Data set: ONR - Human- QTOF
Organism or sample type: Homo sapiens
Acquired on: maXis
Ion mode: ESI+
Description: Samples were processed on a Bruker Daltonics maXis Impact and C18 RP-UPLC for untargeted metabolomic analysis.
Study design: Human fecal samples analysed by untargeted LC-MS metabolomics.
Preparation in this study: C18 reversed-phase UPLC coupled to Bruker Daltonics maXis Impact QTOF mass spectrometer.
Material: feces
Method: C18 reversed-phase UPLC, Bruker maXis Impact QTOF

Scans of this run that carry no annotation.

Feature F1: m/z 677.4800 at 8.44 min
strong (>30%): 677.483
weak (<5%): 107.085 675.387 675.435

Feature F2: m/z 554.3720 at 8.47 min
strong (>30%): 554.372
medium (5-30%): 551.632 552.634
weak (<5%): 550.632 551.369 552.395

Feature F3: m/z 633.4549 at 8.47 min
strong (>30%): 633.456
weak (<5%): 631.422

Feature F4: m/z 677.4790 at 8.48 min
strong (>30%): 677.484
medium (5-30%): 128.954 184.068 675.397

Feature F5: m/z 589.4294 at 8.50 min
strong (>30%): 411.363 589.431
medium (5-30%): 412.364 587.552
weak (<5%): 393.344 413.375 433.306 519.263 555.372 587.402

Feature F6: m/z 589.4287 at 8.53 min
strong (>30%): 589.429
medium (5-30%): 411.360 412.365 587.552
weak (<5%): 353.270 519.272 587.359 587.392

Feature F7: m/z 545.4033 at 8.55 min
strong (>30%): 545.403
weak (<5%): 383.290

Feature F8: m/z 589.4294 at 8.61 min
strong (>30%): 587.545 589.430
weak (<5%): 175.114 587.401

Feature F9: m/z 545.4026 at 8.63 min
strong (>30%): 545.404
weak (<5%): 543.379

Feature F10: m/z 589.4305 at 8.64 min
strong (>30%): 587.547 589.431
medium (5-30%): 317.169 558.012 586.048 587.383

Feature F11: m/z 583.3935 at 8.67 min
strong (>30%): 583.391
medium (5-30%): 558.011 581.281 581.382

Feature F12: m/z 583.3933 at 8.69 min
strong (>30%): 583.392
weak (<5%): 389.252 558.011 581.327 581.393

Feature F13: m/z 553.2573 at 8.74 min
strong (>30%): 550.629 551.631 553.257
weak (<5%): 419.182

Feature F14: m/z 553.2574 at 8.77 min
strong (>30%): 550.628 551.632 553.257
weak (<5%): 298.353

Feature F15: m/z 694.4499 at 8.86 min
strong (>30%): 694.448
medium (5-30%): 691.503
weak (<5%): 200.946 691.427 692.426 692.493

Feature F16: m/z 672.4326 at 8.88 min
strong (>30%): 672.435
weak (<5%): 147.118 200.949 283.260 297.265

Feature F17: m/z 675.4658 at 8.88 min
strong (>30%): 672.436 672.939 673.436 675.464
medium (5-30%): 673.945
weak (<5%): 226.952

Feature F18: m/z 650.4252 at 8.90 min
strong (>30%): 647.471 650.420
medium (5-30%): 648.470
weak (<5%): 132.988 216.926

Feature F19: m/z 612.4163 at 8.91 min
strong (>30%): 612.414
medium (5-30%): 283.268 311.295 610.583
weak (<5%): 121.102 216.921 284.270 609.368

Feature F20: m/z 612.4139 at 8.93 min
strong (>30%): 612.415
medium (5-30%): 283.263
weak (<5%): 255.231 313.204 319.185

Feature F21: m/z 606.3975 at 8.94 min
strong (>30%): 603.443 606.398
medium (5-30%): 200.953 283.267 604.378 604.448
weak (<5%): 159.115

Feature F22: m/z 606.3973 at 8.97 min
strong (>30%): 603.446 604.451 606.394
medium (5-30%): 200.949 283.262 351.178 505.289 536.341

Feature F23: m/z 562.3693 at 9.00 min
strong (>30%): 282.279 310.311 559.421 562.370
medium (5-30%): 283.280 299.307 309.327 311.314 559.132 559.512 560.126 560.419
weak (<5%): 327.331

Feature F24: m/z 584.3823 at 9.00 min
strong (>30%): 584.384
medium (5-30%): 71.087 283.261 558.015
weak (<5%): 311.298

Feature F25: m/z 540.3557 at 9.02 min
strong (>30%): 540.357
medium (5-30%): 80.949 200.951 211.096 223.061 268.993 282.282 285.011 299.063 355.071 356.071 537.343 538.354

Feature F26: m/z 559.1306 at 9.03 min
strong (>30%): 559.130
medium (5-30%): 557.372
weak (<5%): 223.063 301.057 357.067 415.214 520.317

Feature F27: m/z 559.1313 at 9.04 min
strong (>30%): 559.131
medium (5-30%): 519.315 557.395
weak (<5%): 223.062 227.044 313.272

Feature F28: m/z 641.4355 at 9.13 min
strong (>30%): 641.435
medium (5-30%): 283.265 311.295 638.605 639.435
weak (<5%): 227.128 284.266 546.359 638.439

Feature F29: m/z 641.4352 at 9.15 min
strong (>30%): 641.434
medium (5-30%): 283.263 311.295
weak (<5%): 125.097 207.123 284.267 312.296 523.350 545.340 638.445 638.610 639.605

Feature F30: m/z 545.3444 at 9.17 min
strong (>30%): 233.076 545.345
medium (5-30%): 289.106 296.324 298.342
